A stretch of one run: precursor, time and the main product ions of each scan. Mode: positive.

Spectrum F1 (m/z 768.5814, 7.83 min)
184.073; 100 | 768.590; 17 | 186.077; 9 | 737.524; 8 | 766.418; 8
86.093; 7 | 737.616; 7 | 157.074; 6 | 234.956; 6 | 125.003; 6

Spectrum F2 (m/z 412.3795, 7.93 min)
412.384; 100 | 312.284; 34 | 255.229; 26 | 276.119; 22 | 313.293; 22
371.260; 21 | 232.017; 16 | 369.914; 15 | 81.073; 15 | 244.822; 14

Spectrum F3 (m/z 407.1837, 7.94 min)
407.179; 100 | 81.069; 23 | 286.971; 23 | 243.912; 22 | 341.179; 20
354.082; 20 | 125.099; 19 | 351.187; 18 | 363.147; 18 | 376.461; 17

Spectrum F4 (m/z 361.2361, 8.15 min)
361.233; 100 | 95.087; 15 | 287.965; 13 | 132.073; 12 | 197.133; 12
77.004; 11 | 324.242; 11 | 300.872; 11 | 161.066; 10 | 305.247; 10

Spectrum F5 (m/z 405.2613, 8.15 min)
405.259; 100 | 184.074; 13 | 361.251; 11 | 104.107; 9 | 84.056; 8
195.025; 7 | 203.030; 7 | 270.870; 7 | 337.202; 7 | 293.124; 7

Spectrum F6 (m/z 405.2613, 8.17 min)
405.261; 100 | 95.085; 11 | 169.053; 10 | 208.885; 9 | 337.209; 8
361.202; 8 | 285.270; 8 | 153.021; 7 | 284.267; 7 | 343.152; 7

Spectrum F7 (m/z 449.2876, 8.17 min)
449.292; 100 | 311.068; 11 | 447.267; 10 | 375.237; 9 | 436.519; 8
159.032; 8 | 377.202; 8 | 173.005; 7 | 362.766; 7 | 210.113; 7

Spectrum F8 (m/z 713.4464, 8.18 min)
713.446; 100 | 184.073; 24 | 709.898; 15 | 624.790; 14 | 555.169; 14
598.319; 14 | 710.373; 13 | 231.113; 12 | 311.187; 12 | 357.919; 12

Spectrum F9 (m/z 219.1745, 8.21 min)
219.177; 100 | 135.931; 11 | 173.096; 11 | 98.984; 10 | 216.031; 10
213.976; 9 | 114.952; 8 | 189.123; 8 | 135.044; 8 | 137.919; 7

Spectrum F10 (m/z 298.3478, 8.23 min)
298.349; 100 | 139.116; 17 | 101.062; 11 | 216.997; 11 | 123.080; 10
264.066; 9 | 225.140; 9 | 238.828; 8 | 239.227; 8 | 84.959; 8

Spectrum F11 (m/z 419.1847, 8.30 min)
419.186; 100 | 360.992; 6 | 365.685; 5 | 319.204; 4 | 166.861; 4
399.764; 4 | 125.007; 4 | 248.122; 4 | 374.890; 4 | 381.206; 4

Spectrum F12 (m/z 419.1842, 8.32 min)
419.186; 100 | 380.263; 10 | 283.117; 9 | 402.010; 8 | 80.949; 8
300.160; 8 | 135.116; 8 | 139.002; 7 | 361.167; 7 | 86.100; 7

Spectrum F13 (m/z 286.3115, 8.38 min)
286.309; 100 | 268.306; 11 | 161.000; 8 | 212.030; 7 | 225.042; 7
243.110; 7 | 85.100; 6 | 81.070; 6 | 174.963; 6 | 166.910; 5

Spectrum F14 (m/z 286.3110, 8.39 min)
286.309; 100 | 268.304; 10 | 269.305; 7 | 245.001; 5 | 81.070; 5
197.922; 4 | 153.093; 4 | 165.028; 4 | 150.909; 4 | 85.102; 4

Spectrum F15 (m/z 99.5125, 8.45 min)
97.010; 100 | 88.005; 69 | 78.998; 28 | 97.030; 25 | 96.007; 21
87.004; 19 | 98.002; 12 | 91.051; 12 | 79.017; 10 | 94.858; 9

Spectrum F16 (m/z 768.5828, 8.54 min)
184.073; 100 | 768.583; 18 | 185.075; 10

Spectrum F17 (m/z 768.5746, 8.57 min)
184.073; 100 | 124.998; 8 | 185.077; 7

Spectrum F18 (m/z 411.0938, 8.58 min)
411.099; 100 | 380.265; 24 | 184.071; 18 | 341.165; 18 | 339.308; 15
371.425; 14 | 337.203; 14 | 166.036; 13 | 391.774; 12 | 281.073; 12

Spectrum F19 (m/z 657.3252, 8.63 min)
657.319; 100 | 373.209; 33 | 431.213; 23 | 316.160; 16 | 655.375; 16
231.096; 14 | 389.195; 13 | 445.211; 12 | 582.610; 12 | 137.053; 12

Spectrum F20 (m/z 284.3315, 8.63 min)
284.332; 100 | 109.100; 18 | 247.241; 15 | 176.125; 7 | 244.991; 7
95.084; 7 | 223.057; 7 | 265.250; 7 | 243.125; 6 | 109.066; 5

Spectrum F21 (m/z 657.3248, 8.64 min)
657.329; 100 | 211.097; 13 | 361.171; 10 | 272.135; 10 | 373.197; 9
159.039; 9 | 414.738; 7 | 197.079; 7 | 561.745; 7 | 316.160; 7

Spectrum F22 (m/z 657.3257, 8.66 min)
657.324; 100 | 583.241; 15 | 156.039; 13 | 445.215; 12 | 403.167; 12
276.096; 11 | 197.056; 10 | 447.234; 10 | 431.235; 10 | 440.891; 10

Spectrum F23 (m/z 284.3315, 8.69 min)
284.333; 100 | 183.088; 15 | 239.196; 12 | 165.929; 11 | 95.081; 10
113.063; 10 | 179.144; 10 | 184.833; 10 | 97.102; 9 | 99.082; 9

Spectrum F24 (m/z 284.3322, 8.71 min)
284.332; 100 | 167.140; 16 | 210.860; 14 | 109.089; 13 | 163.102; 10
188.104; 10 | 149.132; 10 | 247.247; 10 | 81.070; 9 | 83.087; 8

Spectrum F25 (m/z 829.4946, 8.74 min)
184.074; 100 | 829.489; 68 | 810.599; 9 | 124.998; 9 | 185.078; 8
814.361; 7 | 579.299; 6 | 546.375; 5 | 325.236; 5 | 492.237; 5

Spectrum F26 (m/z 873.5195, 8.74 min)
873.520; 100 | 184.076; 22 | 244.091; 11 | 825.588; 11 | 827.521; 11
104.105; 11 | 160.067; 10 | 390.672; 9 | 791.021; 8 | 495.147; 8

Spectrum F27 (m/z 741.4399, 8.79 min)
741.441; 100 | 184.074; 39 | 738.493; 5 | 737.484; 4 | 185.077; 2
120.080; 2 | 181.028; 2

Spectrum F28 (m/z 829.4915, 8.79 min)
184.073; 100 | 829.496; 26 | 185.080; 9 | 810.591; 9 | 808.580; 8
811.618; 7 | 826.551; 5 | 375.190; 5 | 809.584; 5 | 826.944; 5

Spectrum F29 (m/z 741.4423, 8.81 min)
741.440; 100 | 184.074; 54 | 737.613; 5 | 738.503; 5 | 124.997; 3
227.095; 3 | 601.530; 3 | 602.520; 3 | 185.082; 3 | 737.510; 3

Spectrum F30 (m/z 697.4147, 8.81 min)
184.073; 100 | 697.417; 79 | 125.000; 6 | 694.477; 4

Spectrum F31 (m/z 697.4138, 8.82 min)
697.415; 100 | 184.074; 63 | 125.002; 5 | 694.455; 4 | 155.066; 3
166.063; 3

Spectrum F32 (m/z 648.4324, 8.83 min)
648.428; 100 | 233.193; 60 | 147.080; 48 | 277.215; 40 | 234.195; 38
221.138; 37 | 127.075; 35 | 252.920; 31 | 473.344; 31 | 519.329; 27

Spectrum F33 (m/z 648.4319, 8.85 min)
648.434; 100 | 603.413; 16 | 121.065; 15 | 277.216; 12 | 89.063; 10
233.190; 10 | 417.210; 9 | 232.175; 8 | 198.978; 8 | 79.015; 7

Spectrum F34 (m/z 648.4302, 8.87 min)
648.438; 100 | 233.189; 36 | 277.220; 25 | 184.076; 22 | 118.076; 21
607.401; 21 | 203.105; 17 | 338.235; 17 | 447.233; 17 | 278.216; 16

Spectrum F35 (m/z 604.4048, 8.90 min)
604.404; 100 | 277.213; 32 | 233.190; 21 | 121.065; 20 | 257.146; 17
149.060; 16 | 247.169; 13 | 135.080; 13 | 183.102; 13 | 272.198; 13

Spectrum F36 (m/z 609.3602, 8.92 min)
609.360; 100 | 271.118; 8 | 98.984; 4 | 278.214; 4 | 134.984; 4
246.159; 4 | 243.122; 4 | 499.376; 4 | 277.182; 3 | 508.721; 3

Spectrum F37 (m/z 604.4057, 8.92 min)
604.406; 100 | 102.066; 22 | 559.370; 18 | 527.287; 18 | 89.058; 15
381.000; 13 | 434.325; 12 | 367.254; 12 | 209.118; 11 | 313.122; 11

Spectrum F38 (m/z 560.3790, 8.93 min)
560.376; 100 | 133.085; 45 | 121.060; 35 | 403.234; 29 | 236.978; 25
417.782; 25 | 350.960; 24 | 154.979; 22 | 340.076; 22 | 140.906; 20

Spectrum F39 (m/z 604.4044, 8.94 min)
604.402; 100 | 184.072; 83 | 416.777; 65 | 165.092; 63 | 397.137; 63
457.356; 59 | 545.279; 55 | 438.985; 53 | 89.061; 50 | 250.740; 47

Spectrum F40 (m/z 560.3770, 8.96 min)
560.378; 100 | 548.671; 31 | 256.975; 25 | 371.260; 25 | 403.232; 25
317.935; 23 | 485.729; 23 | 389.250; 22 | 359.206; 20 | 362.132; 20

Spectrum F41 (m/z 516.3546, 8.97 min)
516.355; 100 | 513.279; 29 | 371.770; 27 | 359.212; 23 | 121.063; 20
343.288; 20 | 187.102; 19 | 385.289; 18 | 471.316; 17 | 266.917; 16

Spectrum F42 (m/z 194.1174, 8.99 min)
194.119; 100 | 135.048; 37 | 77.015; 20 | 177.026; 20 | 174.047; 19
175.149; 18 | 133.953; 18 | 124.970; 16 | 143.977; 11

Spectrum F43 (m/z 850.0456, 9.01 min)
184.073; 100 | 808.006; 70 | 297.925; 25 | 850.047; 16 | 328.979; 15
249.133; 13 | 846.554; 13 | 95.060; 13 | 403.178; 12 | 799.948; 12

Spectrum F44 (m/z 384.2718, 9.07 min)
118.920; 100 | 384.274; 97 | 80.942; 81 | 283.191; 60 | 155.085; 55
338.310; 52 | 366.310; 51 | 130.933; 47 | 373.241; 45 | 382.186; 45

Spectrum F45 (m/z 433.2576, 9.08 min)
433.256; 100 | 311.297; 32 | 431.311; 19 | 424.274; 19 | 431.393; 17
430.391; 15 | 163.017; 13 | 150.988; 11 | 214.980; 10 | 404.264; 10

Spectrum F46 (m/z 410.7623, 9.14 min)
337.207; 100 | 355.212; 30 | 341.183; 22 | 362.761; 22 | 80.950; 20
384.766; 20 | 166.068; 18 | 204.982; 18 | 382.965; 18 | 268.123; 17

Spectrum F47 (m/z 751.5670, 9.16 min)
184.074; 100 | 125.000; 12 | 568.506; 10 | 751.578; 10 | 361.275; 5

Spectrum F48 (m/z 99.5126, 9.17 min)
97.009; 100 | 96.006; 12 | 87.004; 11 | 97.066; 10 | 88.005; 10

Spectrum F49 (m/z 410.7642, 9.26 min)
337.211; 100 | 180.959; 61 | 319.193; 55 | 391.788; 55 | 339.211; 47
184.071; 35 | 355.210; 32 | 201.081; 28 | 326.099; 26 | 185.076; 25

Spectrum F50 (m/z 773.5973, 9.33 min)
184.074; 100 | 770.589; 11 | 86.097; 9 | 124.999; 8 | 769.589; 8
185.078; 7

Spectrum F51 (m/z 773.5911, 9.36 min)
184.075; 100 | 773.587; 14 | 185.078; 12 | 125.000; 9 | 86.096; 5
769.584; 4

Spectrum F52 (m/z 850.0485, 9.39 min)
184.075; 100 | 807.997; 69 | 850.044; 22 | 86.100; 19 | 324.033; 14
296.020; 12 | 309.006; 11 | 563.967; 11 | 97.065; 11 | 167.183; 11

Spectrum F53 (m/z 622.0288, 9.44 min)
622.031; 100 | 540.006; 11 | 247.931; 5 | 243.942; 4 | 331.954; 4
477.989; 3 | 558.021; 3 | 267.939; 3 | 393.968; 3 | 245.936; 2

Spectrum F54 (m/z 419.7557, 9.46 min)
184.075; 100 | 337.169; 44 | 239.149; 44 | 86.096; 39 | 343.200; 27
392.270; 26 | 371.742; 24 | 265.070; 23 | 335.174; 22 | 124.995; 20

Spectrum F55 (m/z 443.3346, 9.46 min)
443.332; 100 | 184.076; 32 | 241.113; 17 | 118.948; 15 | 274.106; 15
384.274; 14 | 289.139; 14 | 328.756; 13 | 89.059; 13 | 340.144; 13

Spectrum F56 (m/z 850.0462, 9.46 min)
807.998; 100 | 184.072; 58 | 809.004; 20 | 850.044; 17 | 834.612; 11
810.003; 10 | 121.107; 9 | 194.958; 9 | 489.248; 9 | 246.924; 9

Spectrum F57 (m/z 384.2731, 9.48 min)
384.278; 100 | 262.252; 24 | 101.062; 19 | 277.211; 17 | 322.301; 16
243.141; 15 | 130.885; 14 | 226.043; 13 | 252.138; 12 | 311.257; 12

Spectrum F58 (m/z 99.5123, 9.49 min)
97.008; 100 | 88.004; 69 | 98.006; 38 | 89.002; 13 | 79.000; 13
83.996; 12 | 97.029; 11

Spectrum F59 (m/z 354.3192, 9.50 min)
184.073; 100 | 264.273; 32 | 331.306; 22 | 265.273; 11 | 237.235; 11
331.157; 8 | 221.233; 8 | 296.860; 7 | 180.172; 7 | 352.317; 7

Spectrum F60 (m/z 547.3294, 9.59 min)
375.172; 100 | 487.295; 89 | 263.047; 50 | 488.298; 41 | 319.111; 34
431.235; 28 | 376.180; 16 | 432.235; 12 | 320.116; 11 | 509.276; 10

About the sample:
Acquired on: maXis 4G
Run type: blank
Study: Nobel twin study blood plasma
